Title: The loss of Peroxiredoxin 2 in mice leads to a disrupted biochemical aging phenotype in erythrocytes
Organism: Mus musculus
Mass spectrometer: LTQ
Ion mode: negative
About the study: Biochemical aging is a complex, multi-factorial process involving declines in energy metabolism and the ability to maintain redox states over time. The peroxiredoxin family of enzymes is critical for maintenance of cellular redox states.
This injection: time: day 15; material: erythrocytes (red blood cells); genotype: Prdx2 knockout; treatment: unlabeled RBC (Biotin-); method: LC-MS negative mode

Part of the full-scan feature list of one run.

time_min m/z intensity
0.54 364.9 2.8e4
0.55 265.0 4.2e5
0.55 132.1 9.3e4
0.55 530.8 5.0e4
0.55 339.0 2.3e4
0.57 185.1 3.5e4
0.57 191.1 3.0e4
0.59 362.8 2.9e4
0.59 354.1 2.5e4
0.60 195.0 3.4e5
0.60 171.1 3.9e4
0.60 586.4 3.9e4
0.60 386.9 1.9e4
0.60 484.7 1.8e4
0.60 259.1 1.8e4
0.60 366.8 1.5e4
0.60 269.0 1.5e4
0.61 292.9 1.7e5
0.61 390.7 1.4e5
0.61 143.0 1.1e5
0.61 488.6 7.3e4
0.61 289.1 3.0e4
0.61 117.1 2.8e4
0.61 603.6 1.8e4
0.61 130.1 1.8e4
0.62 506.0 2.8e4
0.63 708.8 1.4e5
0.63 305.2 1.3e5
0.63 146.1 7.5e4
0.63 806.6 4.4e4
0.63 229.9 3.6e4
0.63 565.1 3.1e4
0.63 244.0 2.5e4
0.64 611.2 2.6e5
0.64 133.1 1.9e5
0.64 132.1 8.2e4
0.64 207.0 3.1e4
0.64 302.9 5.1e4
0.64 165.1 1.7e4
0.65 195.9 6.1e4
0.65 181.9 4.1e4
0.65 168.0 3.6e4
0.65 462.2 3.4e4
0.65 197.9 2.8e4
0.65 460.4 2.5e4
0.65 517.3 2.4e4
0.65 515.2 2.4e4
0.65 141.0 2.0e4
0.65 193.1 2.0e4
0.65 170.0 1.5e4
0.66 464.5 2.4e4
0.67 99.2 1.7e5
0.67 613.2 3.8e4
0.67 215.0 2.6e4
0.67 201.0 2.0e4
0.67 125.1 1.7e5
0.67 119.1 8.8e4
0.67 633.2 7.4e4
0.67 127.1 6.2e4
0.67 202.9 3.2e4
0.67 109.0 2.6e4
0.67 111.0 1.8e4
0.68 305.2 2.7e5
0.68 649.2 8.2e4
0.68 266.8 5.1e4
0.68 671.2 3.9e4
0.68 219.0 3.9e4
0.68 350.6 3.6e4
0.68 334.6 3.2e4
0.68 656.5 2.7e4
0.68 655.1 2.7e4
0.68 688.2 2.7e4
0.68 320.7 2.6e4
0.68 711.4 2.3e4
0.68 693.2 2.2e4
0.68 630.4 2.2e4
0.68 767.9 2.1e4
0.68 640.7 2.1e4
0.68 709.1 2.1e4
0.68 454.7 2.1e4
0.68 504.6 2.1e4
0.68 703.5 2.0e4
0.68 625.6 1.8e4
0.68 540.2 1.8e4
0.68 543.5 1.8e4
0.68 777.3 1.8e4
0.68 618.3 1.7e4
0.68 406.7 1.6e4
0.68 744.7 1.6e4
0.68 645.6 1.5e4
0.68 220.9 1.5e4
0.69 145.0 3.1e5
0.69 244.8 2.1e5
0.69 135.0 1.7e5
0.69 260.8 1.5e5
0.69 344.6 1.3e5
0.69 228.8 9.8e4
0.69 366.6 8.0e4
0.69 382.5 7.7e4
0.69 360.7 7.0e4
0.69 328.6 6.5e4
0.69 450.6 4.8e4
0.69 282.8 4.2e4
0.69 404.7 4.0e4
0.69 129.1 4.0e4
0.69 189.1 4.0e4
0.69 212.9 3.5e4
0.69 398.5 3.5e4
0.69 173.1 3.2e4
0.69 614.2 3.1e4
0.69 524.6 3.0e4
0.69 272.8 2.8e4
0.69 549.7 2.7e4
0.69 666.5 2.7e4
0.69 262.9 2.7e4
0.69 468.6 2.7e4
0.69 472.6 2.6e4
0.69 388.7 2.6e4
0.69 444.5 2.5e4
0.69 629.5 2.5e4
0.69 384.7 2.4e4
0.69 652.2 2.4e4
0.69 658.5 2.4e4
0.69 445.7 2.4e4
0.69 639.6 2.4e4
0.69 498.4 2.2e4
0.69 428.6 2.2e4
0.69 362.3 2.2e4
0.69 663.4 2.1e4
0.69 647.3 2.0e4
0.69 434.5 2.0e4
0.69 559.6 2.0e4
0.69 657.5 2.0e4
0.69 456.7 1.9e4
0.69 467.7 1.9e4
0.69 558.4 1.9e4
0.69 516.5 1.8e4
0.69 480.9 1.8e4
0.69 474.6 1.8e4
0.69 605.4 1.7e4
0.69 668.4 1.7e4
0.69 835.4 1.7e4
0.69 446.6 1.7e4
0.69 773.5 1.7e4
0.69 637.4 1.7e4
0.69 636.5 1.7e4
0.69 700.6 1.7e4
0.69 580.6 1.7e4
0.69 748.3 1.6e4
0.69 586.8 1.6e4
0.69 617.2 1.5e4
0.69 597.2 1.5e4
0.69 574.3 1.5e4
0.69 818.4 1.5e4
0.69 161.0 3.9e5
0.69 426.1 6.4e4
0.69 179.0 4.8e4
0.69 653.3 3.6e4
0.69 466.5 3.4e4
0.69 606.7 3.0e4
0.69 565.9 3.0e4
0.69 568.8 2.9e4
0.69 685.0 2.6e4
0.69 548.4 2.6e4
0.69 491.7 2.6e4
0.69 509.7 2.5e4
0.69 538.5 2.4e4
0.69 588.6 2.3e4
0.69 669.3 2.3e4
0.69 520.3 2.3e4
0.69 704.6 2.3e4
0.69 744.2 2.2e4
0.69 617.6 2.1e4
0.69 596.7 1.9e4
0.69 482.0 1.9e4
0.69 508.6 1.9e4
0.69 686.0 1.9e4
0.69 533.8 1.8e4
0.69 532.8 1.7e4
0.69 152.0 1.7e4
0.69 420.8 1.7e4
0.69 449.9 1.7e4
0.69 523.6 1.6e4
0.69 751.7 1.5e4
0.69 564.0 1.5e4
0.69 772.3 1.5e4
0.69 794.2 1.5e4
0.69 727.5 1.5e4
0.70 150.4 7.6e4
0.70 106.4 4.6e4
0.70 572.2 2.8e4
0.70 693.8 2.7e4
0.70 594.3 2.2e4
0.70 647.8 2.2e4
0.70 635.9 2.2e4
0.70 735.7 2.2e4
0.70 485.7 2.2e4
0.70 734.4 2.1e4
0.70 584.8 2.1e4
0.70 753.9 2.1e4
0.70 619.6 2.1e4
0.70 655.5 2.1e4
0.70 593.3 2.1e4
0.70 664.9 2.1e4
0.70 545.4 2.1e4
0.70 252.0 2.1e4
0.70 569.7 2.0e4
0.70 843.6 2.0e4
0.70 832.1 1.9e4
0.70 391.7 1.9e4
0.70 570.6 1.9e4
0.70 707.0 1.9e4
0.70 779.7 1.8e4
0.70 555.9 1.7e4
0.70 718.5 1.7e4
0.70 807.9 1.7e4
0.70 578.9 1.6e4
0.70 753.0 1.6e4
0.70 183.1 1.5e4
0.70 531.8 1.5e4
0.70 712.1 1.5e4
0.71 186.1 1.1e6
0.71 185.3 2.5e5
0.71 270.0 1.2e5
0.71 276.2 5.6e4
0.71 267.9 5.5e4
0.71 222.1 4.4e4
0.71 184.3 4.1e4
0.71 372.0 4.0e4
0.71 124.1 3.7e4
0.71 395.1 3.6e4
0.71 284.9 3.3e4
0.71 494.8 3.3e4
0.71 323.8 3.0e4
0.71 353.8 2.6e4
0.71 224.1 2.4e4
0.71 453.8 2.2e4
0.71 432.9 2.2e4
0.71 797.0 2.1e4
0.71 632.8 2.0e4
0.71 575.6 2.0e4
0.71 591.8 1.9e4
0.71 656.0 1.9e4
0.71 716.7 1.9e4
0.71 742.0 1.9e4
0.71 648.5 1.7e4
0.71 291.9 1.7e4
0.71 374.1 1.7e4
0.71 684.0 1.7e4
0.71 567.7 1.6e4
0.71 859.9 1.6e4
0.71 675.4 1.6e4
0.71 713.0 1.6e4
0.71 717.7 1.6e4
0.71 678.6 1.6e4
0.71 719.3 1.5e4
0.71 659.6 1.5e4
0.71 805.8 1.5e4
0.71 151.0 3.0e5
0.71 232.1 2.4e5
0.71 411.0 8.1e4
0.71 269.2 6.0e4
0.71 285.2 5.2e4
0.71 369.8 4.6e4
0.71 469.7 4.4e4
0.71 307.9 4.4e4
0.71 510.8 4.3e4
0.71 410.1 3.3e4
0.71 594.9 2.9e4
0.71 229.9 2.6e4
0.71 578.3 2.4e4
0.71 725.4 2.4e4
0.71 710.8 2.1e4
0.71 122.1 2.1e4
0.71 765.2 2.0e4
0.71 694.2 1.9e4
0.71 787.9 1.8e4
0.71 800.7 1.7e4
0.71 429.7 1.7e4
0.71 597.7 1.7e4
0.71 314.0 1.7e4
0.71 841.4 1.7e4
0.71 781.7 1.6e4
0.71 873.6 1.6e4
0.71 672.5 1.6e4
0.71 722.1 1.6e4
0.71 889.3 1.6e4
0.71 792.5 1.6e4
0.71 471.8 1.6e4
0.71 609.7 1.6e4
0.71 167.2 1.5e4
0.71 799.3 1.5e4
0.71 697.3 1.5e4
0.71 680.7 1.5e4
0.72 286.0 1.5e5
0.72 385.7 5.2e4
0.72 231.0 4.0e4
0.72 407.7 2.8e4
0.72 707.5 2.3e4
0.72 769.5 2.1e4
0.72 448.9 2.1e4
0.72 726.2 2.1e4
0.72 484.7 2.0e4
0.72 556.9 1.9e4
0.72 490.9 1.8e4
0.72 523.9 1.7e4
0.72 409.1 1.7e4
0.72 621.2 1.7e4
0.72 743.9 1.7e4
0.72 667.6 1.6e4
0.72 423.3 1.6e4
0.72 552.6 1.6e4
0.72 890.8 1.6e4
0.72 611.7 1.5e4
0.72 733.1 1.5e4
0.72 880.1 1.5e4
0.73 128.2 3.3e4
0.73 553.8 2.0e4
0.73 369.0 1.9e4
0.73 573.1 1.8e4
0.74 148.9 6.8e4
0.74 103.2 1.5e4
0.74 530.9 1.5e4
0.75 328.1 3.1e4
0.75 443.8 1.9e4
0.76 344.1 5.4e4
0.76 306.1 4.1e5
0.76 154.1 1.8e4
0.77 173.2 6.0e4
0.77 130.2 2.4e4
0.77 354.2 1.8e4
0.78 346.1 2.0e5
0.78 355.1 4.1e4
0.79 225.8 1.7e4
0.79 207.9 3.8e4
0.83 228.0 9.1e4
0.83 113.1 2.7e4
0.95 263.8 5.1e4
1.00 127.1 2.4e4
1.11 196.9 2.1e4
1.12 151.1 3.9e5
1.12 302.8 1.9e4
1.19 455.0 5.0e4
1.21 135.1 4.4e4
1.28 168.0 8.0e4
1.28 229.8 1.6e4
1.32 661.8 6.9e5
1.33 274.2 1.5e4
1.36 243.1 4.1e4
1.39 218.1 7.9e4
1.41 133.2 9.0e5
1.41 194.9 2.6e4
1.42 179.0 4.0e4
1.43 107.0 1.2e5
1.44 377.0 1.6e4
1.44 224.1 1.5e4
1.52 138.1 7.6e4
1.74 121.1 1.6e5
1.74 183.0 1.5e4
1.79 435.0 6.7e4
1.82 189.1 1.9e4
1.83 193.1 1.9e4
1.89 435.0 4.5e4
1.89 240.1 3.8e4
1.89 218.0 1.9e4
1.90 172.1 6.0e5
1.90 345.0 1.6e4
2.15 208.2 1.8e6
2.15 417.0 2.9e5
2.15 253.9 8.5e4
2.15 416.2 5.7e4
2.15 625.8 5.6e4
2.15 624.5 1.9e4
2.15 207.3 1.7e5
2.15 253.2 2.1e4
2.20 359.2 2.9e4
2.65 122.9 7.4e4
2.76 171.2 2.4e4
2.77 178.1 1.7e4
2.86 213.0 6.7e4
2.86 274.8 5.0e4
2.90 198.1 2.6e6
2.90 200.1 8.2e5
2.90 396.8 1.5e5
2.90 398.8 9.4e4
2.90 259.7 5.3e4
2.90 245.8 1.8e4
2.90 261.7 1.7e4
2.91 243.8 4.6e4
3.08 226.1 1.8e4
3.13 242.0 4.5e5
3.13 244.0 4.3e5
3.13 486.7 4.8e4
3.13 484.7 2.6e4
3.13 488.6 2.4e4
3.13 462.2 1.6e4
3.65 143.2 4.5e4
3.81 281.2 4.1e4
3.94 150.1 2.2e4
4.03 587.8 1.7e4
